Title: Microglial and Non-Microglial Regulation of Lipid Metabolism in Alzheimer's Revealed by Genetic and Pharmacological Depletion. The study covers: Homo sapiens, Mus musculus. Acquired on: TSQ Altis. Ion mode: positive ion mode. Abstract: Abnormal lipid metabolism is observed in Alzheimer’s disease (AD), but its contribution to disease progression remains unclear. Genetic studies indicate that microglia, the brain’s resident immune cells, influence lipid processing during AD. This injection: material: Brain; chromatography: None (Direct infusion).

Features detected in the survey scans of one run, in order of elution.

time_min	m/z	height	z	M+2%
6.18	876.8	2.8e5	-	-
6.19	970.5	4.1e5	-	-
6.19	668.1	4.0e5	-	-
6.19	642.4	3.7e5	-	-
6.19	983.3	3.6e5	-	-
6.19	626.5	3.5e5	-	-
6.19	872.2	3.4e5	-	-
6.19	665.2	3.3e5	-	-
6.19	608.3	2.5e5	-	-
6.21	978.2	4.2e5	-	-
6.21	708.2	3.8e5	-	-
6.21	941.8	3.4e5	-	-
6.21	686.8	3.3e5	-	-
6.22	887.8	4.0e5	-	-
6.22	671.1	3.6e5	-	-
6.22	650.0	3.2e5	-	-
6.22	994.1	2.9e5	-	-
6.22	631.9	2.7e5	-	-
6.23	618.8	4.2e5	-	-
6.23	613.6	4.2e5	-	-
6.23	927.0	4.1e5	-	-
6.23	606.9	4.1e5	-	-
6.23	827.8	3.8e5	-	-
6.23	868.8	3.6e5	-	-
6.23	689.8	3.2e5	-	-
6.23	658.2	3.0e5	-	-
6.25	953.5	4.1e5	-	-
6.25	957.8	4.1e5	-	-
6.25	951.2	4.0e5	-	-
6.25	639.2	4.0e5	-	-
6.25	961.1	4.0e5	-	-
6.25	839.0	3.9e5	-	-
6.25	886.0	3.9e5	-	-
6.25	771.8	3.9e5	-	-
6.25	877.8	3.9e5	-	-
6.25	924.2	3.9e5	-	-
6.25	939.2	3.7e5	-	-
6.25	602.3	3.6e5	-	-
6.25	742.9	3.3e5	-	-
6.26	965.0	4.3e5	-	-
6.26	611.1	4.3e5	-	-
6.26	703.8	4.2e5	-	-
6.26	862.0	4.0e5	-	-
6.26	915.3	4.0e5	-	-
6.26	928.6	4.0e5	-	-
6.26	956.2	3.7e5	-	-
6.27	993.1	4.1e5	-	-
6.27	746.0	3.8e5	-	-
6.27	899.7	3.8e5	-	-
6.27	883.9	3.7e5	-	-
6.27	627.0	3.7e5	-	-
6.27	661.8	3.1e5	-	-
6.29	974.6	4.2e5	1	-
6.29	907.3	4.0e5	-	-
6.29	988.8	3.8e5	-	-
6.29	697.9	3.7e5	-	-
6.29	997.5	3.6e5	-	-
6.29	971.8	3.5e5	-	-
6.29	667.6	3.2e5	-	-
6.30	615.3	4.1e5	-	-
6.30	853.0	4.0e5	-	-
6.30	660.8	3.7e5	-	-
6.30	985.0	3.4e5	-	-
6.30	676.1	3.3e5	-	-
6.30	612.0	3.2e5	-	-
6.31	946.0	4.0e5	-	-
6.31	919.1	3.7e5	-	-
6.31	871.9	3.4e5	-	-
6.33	914.7	4.1e5	-	-
6.33	702.3	4.0e5	-	-
6.33	897.1	3.9e5	-	-
6.33	983.6	3.8e5	-	-
6.33	921.8	3.6e5	-	-
6.33	628.8	3.4e5	-	-
6.33	720.9	3.3e5	-	-
6.33	908.9	3.3e5	-	-
6.34	939.5	4.0e5	-	-
6.34	612.7	3.6e5	-	-
6.34	754.8	2.7e5	-	-
6.34	608.5	2.7e5	-	-
6.35	617.8	4.2e5	-	-
6.35	915.7	4.1e5	-	-
6.35	637.8	4.0e5	-	-
6.35	728.5	3.9e5	-	-
6.35	719.3	3.9e5	-	-
6.35	666.8	3.4e5	-	-
6.35	600.9	3.2e5	-	-
6.35	726.0	2.6e5	-	-
6.37	905.1	3.5e5	-	-
6.37	634.0	2.9e5	-	-
6.37	948.8	2.7e5	-	-
6.38	948.5	4.3e5	-	-
6.38	962.1	4.2e5	-	-
6.38	657.2	4.2e5	-	-
6.38	699.0	4.1e5	-	-
6.38	733.5	4.1e5	-	-
6.38	991.8	3.8e5	-	-
6.38	990.9	3.7e5	-	-
6.38	674.3	3.3e5	-	-
6.38	605.4	3.2e5	-	-
6.38	624.0	2.8e5	-	-
6.38	901.9	2.7e5	-	-
6.39	621.9	4.3e5	-	-
6.39	654.6	4.3e5	-	-
6.39	894.1	4.3e5	-	-
6.39	981.4	4.1e5	-	-
6.39	620.4	3.9e5	-	-
6.39	886.3	3.7e5	-	-
6.39	610.7	3.4e5	-	-
6.39	634.3	3.3e5	-	-
6.41	910.3	4.1e5	-	-
6.41	711.6	4.0e5	-	-
6.41	968.9	3.9e5	-	-
6.41	606.5	3.4e5	-	-
6.41	985.9	2.8e5	-	-
6.41	989.1	2.7e5	-	-
6.41	643.8	2.4e5	-	-
6.42	673.5	4.2e5	-	-
6.42	662.1	4.1e5	-	-
6.42	960.3	3.6e5	-	-
6.42	822.1	3.5e5	-	-
6.43	889.7	3.8e5	-	-
6.43	689.8	3.7e5	-	-
6.43	702.7	3.7e5	-	-
6.43	757.8	3.3e5	-	-
6.43	620.0	3.2e5	-	-
6.43	913.9	3.0e5	-	-
6.45	934.2	4.3e5	1	-
6.45	686.7	4.2e5	-	-
6.45	621.0	3.4e5	-	-
6.46	921.7	4.1e5	-	-
6.46	970.6	4.1e5	-	-
6.46	965.7	4.0e5	-	-
6.46	979.3	3.9e5	-	-
6.46	993.9	3.8e5	1	-
6.46	689.0	3.7e5	-	-
6.46	712.9	3.7e5	-	-
6.46	727.2	3.2e5	-	-
6.46	713.9	2.8e5	-	-
6.47	728.1	3.8e5	-	-
6.47	898.9	3.7e5	-	-
6.47	958.0	3.6e5	-	-
6.47	601.7	3.4e5	-	-
6.47	917.0	3.4e5	-	-
6.49	801.3	4.1e5	-	-
6.49	859.0	4.0e5	-	-
6.49	962.8	3.8e5	-	-
6.49	991.3	3.7e5	-	-
6.49	829.0	3.6e5	-	-
6.50	917.7	4.1e5	-	-
6.50	719.2	3.5e5	-	-
6.50	628.1	3.0e5	-	-
6.51	710.4	4.2e5	-	-
6.51	978.8	4.2e5	-	-
6.51	746.2	4.1e5	-	-
6.51	935.8	4.0e5	-	-
6.51	922.7	4.0e5	-	-
6.51	604.1	4.0e5	-	-
6.51	689.6	3.6e5	-	-
6.51	635.9	3.5e5	-	-
6.51	602.5	3.3e5	-	-
6.53	650.5	4.0e5	-	-
6.53	731.8	3.9e5	-	-
6.53	712.3	3.8e5	-	-
6.53	910.7	3.5e5	-	-
6.53	709.8	3.5e5	-	-
6.53	629.9	3.2e5	-	-
6.53	677.5	3.1e5	-	-
6.54	865.0	4.1e5	-	-
6.54	986.5	4.0e5	-	-
6.54	961.3	4.0e5	-	-
6.54	892.9	3.8e5	-	-
6.54	969.9	3.8e5	-	-
6.54	642.4	3.7e5	-	-
6.54	668.0	3.5e5	-	-
6.54	952.1	3.4e5	-	-
6.55	913.1	4.2e5	-	-
6.55	867.2	4.1e5	-	-
6.55	949.8	4.0e5	-	-
6.55	633.6	3.9e5	-	-
6.55	611.5	3.8e5	-	-
6.55	990.7	3.8e5	-	-
6.55	631.9	3.7e5	-	-
6.55	846.9	3.6e5	-	-
6.57	880.4	4.2e5	-	-
6.57	891.0	4.1e5	-	-
6.57	996.5	4.0e5	-	-
6.57	918.1	4.0e5	-	-
6.57	644.3	3.6e5	-	-
6.57	953.9	3.3e5	-	-
6.57	664.3	3.1e5	-	-
6.58	998.0	4.0e5	-	-
6.58	920.0	4.0e5	-	-
6.58	638.7	3.6e5	-	-
6.58	624.3	3.3e5	-	-
6.59	989.9	3.9e5	-	-
6.59	967.2	3.7e5	-	-
6.59	927.2	3.5e5	-	-
6.59	610.0	3.5e5	-	-
6.59	698.0	3.0e5	-	-
